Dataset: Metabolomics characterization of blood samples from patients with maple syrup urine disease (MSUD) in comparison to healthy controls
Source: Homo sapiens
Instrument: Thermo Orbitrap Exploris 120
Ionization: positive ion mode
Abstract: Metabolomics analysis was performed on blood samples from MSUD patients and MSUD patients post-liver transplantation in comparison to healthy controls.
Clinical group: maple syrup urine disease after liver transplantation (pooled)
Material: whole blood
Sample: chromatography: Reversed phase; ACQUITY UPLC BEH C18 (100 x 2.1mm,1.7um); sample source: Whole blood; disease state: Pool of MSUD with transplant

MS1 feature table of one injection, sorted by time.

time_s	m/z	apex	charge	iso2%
40	170.0964	1.8e5	-	-
40	720.1278	7.6e5	1	-
40	237.0634	3.3e5	2	-
40	265.0426	1.6e5	-	-
40	402.0823	1.3e5	-	-
40	146.0925	1.1e5	-	-
40	293.0891	1.1e6	-	-
40	112.0507	1.0e6	1	-
40	362.0764	6.5e5	1	-
40	201.0159	5.0e5	-	-
40	103.0392	2.2e5	-	-
40	177.0506	2.1e5	-	-
40	217.1183	1.5e5	-	-
40	818.1225	1.1e5	-	-
41	179.6300	7.4e5	-	-
41	176.1281	5.0e5	1	-
41	465.9927	3.4e5	-	-
41	185.6299	2.4e5	-	-
41	409.5646	2.3e5	2	-
41	157.0108	2.2e5	-	-
41	649.2190	2.0e5	1	-
41	206.1023	9.1e5	1	-
41	855.0665	2.2e5	1	-
41	131.1180	1.8e5	-	-
41	293.0671	1.5e5	-	-
41	450.0188	5.1e5	1	-
41	773.0393	2.5e5	1	-
41	379.5407	2.5e5	-	-
41	246.1083	2.5e5	-	-
41	234.1447	1.2e5	-	-
42	526.9539	3.9e5	1	-
42	419.0364	1.2e5	-	-
42	263.0140	1.2e5	-	-
42	148.0968	1.0e5	-	-
42	287.0872	1.9e5	-	-
42	176.1030	1.7e5	-	-
42	320.1092	1.3e5	-	-
42	185.6300	3.9e5	-	-
42	577.9668	2.5e5	-	-
42	73.0648	1.7e5	-	-
42	223.0636	9.5e5	-	-
42	231.0975	2.2e5	-	-
42	251.5060	1.4e5	-	-
43	216.1230	3.3e5	1	-
43	293.1263	1.7e5	-	-
43	223.6341	8.5e5	2	-
43	561.0828	4.3e5	1	-
43	148.0427	3.8e5	-	-
43	161.9695	2.8e5	-	-
43	549.9719	2.3e5	-	-
43	128.0707	2.1e5	-	-
43	262.1033	1.7e5	-	-
43	187.1077	4.0e5	-	-
43	362.9853	2.1e5	-	-
43	297.0826	2.0e5	-	-
43	446.2611	1.2e5	-	-
43	242.1135	1.1e5	-	-
43	338.0651	1.0e5	-	-
43	130.0864	2.3e5	-	-
43	69.0698	1.5e5	-	-
43	174.0761	1.4e5	-	-
44	192.0325	6.7e5	-	-
44	335.0638	4.1e5	1	-
44	448.2905	4.0e5	1	-
44	329.1595	2.6e5	-	-
44	259.0925	8.7e5	1	-
44	689.2115	1.1e5	-	-
44	606.0848	5.0e5	1	-
44	84.9598	3.2e5	-	-
44	667.2294	2.5e5	1	-
44	684.2559	2.4e5	-	-
44	148.0604	2.0e5	-	-
44	419.1342	1.3e5	-	-
44	166.0260	1.1e5	-	-
44	166.9863	1.1e5	-	-
45	325.0433	4.6e5	1	-
45	210.0708	3.7e5	2	-
45	121.0649	3.2e5	-	-
45	148.9758	3.0e5	-	-
45	102.9705	2.8e5	-	-
45	120.9810	1.1e5	-	-
45	88.0758	1.0e5	-	-
45	266.9666	1.5e6	-	-
45	180.0880	7.1e5	-	-
45	466.1352	4.7e5	1	-
45	317.0840	3.1e5	-	-
45	432.0568	2.7e5	-	-
45	143.0816	2.2e5	-	-
45	297.1080	1.8e5	-	-
45	187.0713	1.1e5	-	-
45	245.1133	5.0e5	1	-
45	229.1183	3.6e5	1	-
45	125.9864	2.0e5	-	-
45	174.0873	1.9e5	-	-
45	91.0575	1.6e5	-	-
45	132.0656	1.4e5	-	-
45	130.9653	1.3e5	-	-
46	130.1592	3.2e5	-	-
46	105.0035	1.5e5	-	-
46	200.9724	4.7e5	-	-
46	248.1129	3.5e5	1	-
46	367.9914	2.3e5	-	-
46	260.0447	2.0e5	-	-
46	192.0325	1.4e6	1	4
46	188.1281	4.1e5	1	-
46	606.9204	1.4e5	-	-
46	101.0600	1.2e5	-	-
46	224.0682	6.5e5	-	-
46	119.0857	4.8e5	-	-
46	185.9986	2.0e5	-	-
47	98.9844	1.3e6	-	-
47	146.0270	1.4e5	-	-
47	204.0870	1.4e5	-	-
47	118.9427	1.4e5	-	-
47	192.9872	1.2e5	-	-
47	95.0163	1.0e5	-	-
47	474.1038	6.4e5	1	-
47	167.0927	5.9e5	-	-
47	276.1189	3.4e5	-	-
47	180.0325	2.2e5	-	-
47	316.0775	1.8e5	-	-
47	177.9563	1.3e5	-	-
47	294.1124	1.1e5	-	-
47	520.3119	5.5e5	-	-
47	409.1817	2.6e5	-	-
47	444.0316	2.2e5	-	-
47	378.1154	1.8e5	-	-
47	334.1247	1.4e5	-	-
47	180.0688	1.4e5	-	-
47	339.0701	1.4e5	-	-
47	460.2905	1.4e5	-	-
47	448.1240	1.3e5	-	-
47	463.0885	1.1e6	1	-
47	580.1677	3.1e5	1	-
47	140.0683	3.0e5	-	-
47	173.0668	2.8e5	-	-
47	318.1294	2.7e5	-	-
47	581.1873	2.4e5	-	-
47	365.8834	1.7e5	-	-
47	288.9489	1.7e5	-	-
47	202.0386	1.4e5	-	-
47	499.0653	1.3e5	-	-
47	684.1414	1.2e5	-	-
47	201.1234	1.2e5	-	-
47	231.1702	1.0e5	-	-
48	291.0972	1.2e6	2	-
48	458.0824	8.4e5	1	-
48	384.0455	6.3e5	-	-
48	146.1176	4.6e5	-	-
48	290.1348	4.4e5	-	-
48	260.1493	2.5e5	-	-
48	216.1231	1.9e5	-	-
48	163.0423	1.6e5	-	-
48	288.0847	1.5e5	-	-
48	133.0608	1.3e5	-	-
48	482.8111	1.2e5	-	-
48	306.0949	1.1e5	-	-
48	186.9563	1.0e5	-	-
48	207.0434	1.7e5	-	-
48	135.9454	1.1e5	-	-
48	181.0528	9.4e5	-	-
48	298.1317	8.4e5	1	-
48	370.0522	7.6e5	-	-
48	124.0394	4.9e5	-	-
48	640.1620	3.1e5	-	-
48	693.0730	3.0e5	-	-
48	223.0308	2.7e5	-	-
48	318.1769	1.5e5	-	-
48	521.3153	1.5e5	-	-
48	284.1701	1.4e5	-	-
48	155.0815	1.2e5	-	-
49	162.0761	9.2e5	-	-
49	190.1073	5.3e5	-	-
49	231.0975	4.1e5	-	-
49	243.5598	3.6e5	-	-
49	186.0873	2.6e5	-	-
49	208.0637	2.1e5	-	-
49	375.0183	1.7e5	-	-
49	267.0776	1.6e5	-	-
49	332.0911	1.5e5	-	-
49	829.2822	1.5e5	-	-
49	718.1002	1.4e5	-	-
49	744.0832	1.5e6	1	7
49	186.1124	1.5e6	1	-
49	484.2766	1.1e6	1	-
49	233.1132	1.1e6	-	-
49	150.0550	9.3e5	-	-
49	245.0768	9.1e5	1	-
49	355.1134	6.2e5	1	-
49	189.0869	5.9e5	-	-
49	97.0277	5.7e5	-	-
49	104.0708	5.6e5	-	-
49	77.3469	5.5e5	-	-
49	136.0624	5.4e5	-	-
49	217.1295	4.5e5	-	-
49	87.0180	4.4e5	-	-
49	136.0603	3.7e5	-	-
49	452.1333	3.1e5	-	-
49	288.1556	2.9e5	-	-
49	260.1242	2.7e5	-	-
49	269.1245	2.6e5	-	-
49	256.0944	2.4e5	-	-
49	173.0920	2.3e5	-	-
49	209.0556	2.2e5	-	-
49	156.0768	2.1e5	-	-
49	160.0427	2.0e5	-	-
49	555.0299	2.0e5	-	-
49	711.1288	2.0e5	-	-
49	270.0737	1.7e5	-	-
49	206.6504	1.5e5	-	-
49	219.0975	1.5e5	-	-
49	542.0689	1.4e5	-	-
49	751.0214	1.3e5	-	-
49	448.9793	1.2e5	-	-
49	293.1327	1.2e5	-	-
49	320.1449	1.2e5	-	-
49	133.0496	1.1e5	-	-
49	144.1019	1.1e6	-	-
49	233.0669	1.0e6	-	-
49	712.1128	8.1e5	1	-
49	373.0470	7.2e5	2	-
49	223.6341	5.9e5	2	-
49	239.0201	5.2e5	-	-
49	86.0965	2.7e5	-	-
49	217.1546	2.5e5	-	-
49	172.1332	2.5e5	-	-
49	188.1029	2.1e5	-	-
49	115.0504	1.6e5	-	-
49	268.0856	1.5e5	-	-
49	246.1449	1.2e5	-	-
49	292.1507	1.2e5	-	-
49	185.0305	8.4e5	-	-
49	293.0886	8.2e5	-	-
49	193.0019	4.1e5	-	-
49	77.5677	2.0e5	-	-
49	337.0638	1.8e5	-	-
49	478.1338	1.7e5	-	-
49	230.1136	1.7e5	-	-
49	495.0060	1.7e5	-	-
49	176.1280	1.6e5	-	-
49	753.0220	1.6e5	-	-
49	375.1985	1.6e5	-	-
49	446.1088	1.5e5	-	-
49	202.1437	1.4e5	-	-
49	368.1119	1.4e5	-	-
49	496.1442	1.3e5	-	-
50	350.0515	1.4e6	-	-
50	77.4562	1.1e6	-	-
50	170.0326	3.6e5	-	-
50	87.2640	3.3e5	-	-
50	405.0117	3.3e5	-	-
50	158.1175	3.1e5	-	-
50	776.0840	3.0e5	1	-
50	219.1339	2.6e5	-	-
50	376.0134	1.9e5	-	-
50	276.0830	1.9e5	-	-
50	97.0290	1.7e5	-	-
50	249.0041	1.7e5	-	-
50	142.0247	1.6e5	-	-
50	461.9876	1.6e5	-	-
50	716.0751	1.6e5	-	-
50	128.9044	1.5e5	-	-
50	368.5293	1.5e5	-	-
50	571.0022	1.5e5	-	-
50	394.1124	1.4e5	-	-
50	178.0532	1.4e5	-	-
50	237.0281	1.4e5	-	-
50	407.1070	1.3e5	-	-
50	539.0521	1.3e5	-	-
50	300.0841	1.3e5	-	-
50	549.5336	1.2e5	2	-
50	231.0313	1.2e5	-	-
50	493.0047	1.1e5	-	-
50	371.0362	1.5e6	1	-
50	641.1453	9.3e5	-	-
50	350.1015	5.5e5	1	-
50	174.9913	4.4e5	-	-
50	735.0485	4.0e5	1	-
50	519.0525	3.1e5	-	-
50	724.0612	2.0e5	-	-
50	589.0247	1.5e5	-	-
50	650.9463	1.4e5	-	-
50	573.0026	1.4e5	-	-
50	251.9925	1.3e5	-	-
50	415.0012	1.2e5	-	-
50	293.1272	1.2e5	-	-
50	694.0567	7.0e5	1	-
50	98.9844	4.7e5	-	-
50	233.9820	4.6e5	-	-
50	387.0102	4.5e5	-	-
50	615.0137	4.4e5	-	-
50	689.0505	3.9e5	-	-
50	177.0243	2.8e5	-	-
50	686.1490	2.0e5	-	-
50	94.5152	1.6e5	-	-
50	285.9933	1.6e5	-	-
50	188.0230	1.5e5	-	-
50	234.0702	1.4e5	-	-
50	83.0856	1.3e5	-	-
50	248.0254	1.2e5	-	-
50	454.9842	1.2e5	-	-
50	212.0148	1.2e5	-	-
50	103.5206	3.9e5	-	-
50	159.0138	2.2e5	-	-
50	171.0398	1.6e5	-	-
50	85.0285	1.3e5	-	-
50	332.0569	1.1e5	-	-
50	229.0117	1.1e5	-	-
50	629.0079	1.1e5	-	-
51	221.0589	7.9e5	-	-
51	719.0845	3.5e5	1	-
51	115.0286	2.8e5	-	-
51	114.0735	2.7e5	-	-
51	128.0231	2.5e5	-	-
51	214.5174	2.3e5	-	-
51	433.0068	2.2e5	-	-
51	206.6532	1.9e5	-	-
51	205.1201	3.7e5	-	-
51	441.1107	3.7e5	-	-
51	248.0064	3.2e5	-	-
51	207.9663	1.9e5	-	-
51	205.0287	1.4e5	-	-
51	187.9851	1.3e5	-	-
51	230.9824	1.2e5	-	-
51	642.1487	2.2e5	-	-
51	169.0606	2.1e5	-	-
51	270.9987	1.5e5	-	-
51	223.5228	9.5e5	2	-
51	138.0491	5.5e5	-	-
51	368.0274	5.0e5	-	-
51	294.0955	4.5e5	-	-
51	409.9098	2.0e5	-	-
51	287.0234	1.4e5	-	-
51	344.0137	1.2e5	-	-
52	491.9976	2.5e5	-	-
52	377.0143	2.0e5	-	-
52	375.5099	1.9e5	-	-
52	146.0270	1.9e5	-	-
52	590.0900	1.4e5	-	-
52	288.9417	1.0e5	-	-
52	498.1054	1.2e6	1	-
52	232.5091	1.3e5	-	-
52	145.1335	2.0e5	-	-
52	694.0849	1.8e5	-	-
52	221.5607	1.6e5	-	-
52	226.0821	1.5e5	-	-
52	654.1410	1.5e5	-	-
52	365.0491	1.4e5	-	-
53	138.0429	1.2e6	-	-
53	259.0938	1.1e6	-	-
53	231.1394	8.2e5	2	-
53	332.0752	5.9e5	-	-
53	124.0524	4.2e5	-	-
53	72.9047	3.8e5	-	-
53	180.6157	3.5e5	-	-
53	307.0837	3.2e5	-	-
53	151.0577	3.1e5	-	-
53	76.0211	2.8e5	-	-
53	102.0552	2.6e5	-	-
53	199.6417	2.0e5	-	-
53	963.2223	1.8e5	-	-
53	131.0340	1.8e5	-	-
53	151.0559	1.7e5	-	-
53	461.2719	1.7e5	-	-
53	271.6867	1.5e5	-	-
53	203.6078	1.2e5	-	-
53	360.2242	1.1e5	-	-
53	317.0658	1.1e5	-	-
53	179.0484	1.3e6	-	-
53	200.0917	1.3e6	1	7
53	349.0726	1.1e6	1	-
53	102.1279	9.1e5	-	-
53	201.0870	8.8e5	1	-
53	306.0932	7.9e5	1	-
53	159.0277	7.4e5	-	-
53	77.0231	5.8e5	-	-
53	231.0975	5.3e5	-	-
53	278.0805	3.7e5	-	-
53	84.0438	2.9e5	-	-
53	254.5890	2.8e5	-	-
53	290.0804	2.7e5	-	-
53	162.0219	2.6e5	-	-
53	199.1132	2.3e5	-	-
53	613.1771	2.3e5	-	-
53	291.0644	1.9e5	-	-
53	218.7904	1.7e5	-	-
53	142.0863	1.6e5	-	-
53	378.1148	1.6e5	-	-
53	245.0592	1.4e5	-	-
53	232.5980	1.4e5	-	-
53	77.0223	1.3e5	-	-
53	172.0968	1.2e5	-	-
53	244.1292	1.1e5	-	-
53	678.1212	1.1e5	-	-
53	186.0761	1.1e5	-	-
53	309.0893	1.5e6	-	-
53	166.0723	9.1e5	-	-
53	234.0972	6.5e5	-	-
53	600.1819	5.9e5	1	-
53	233.0590	5.4e5	-	-
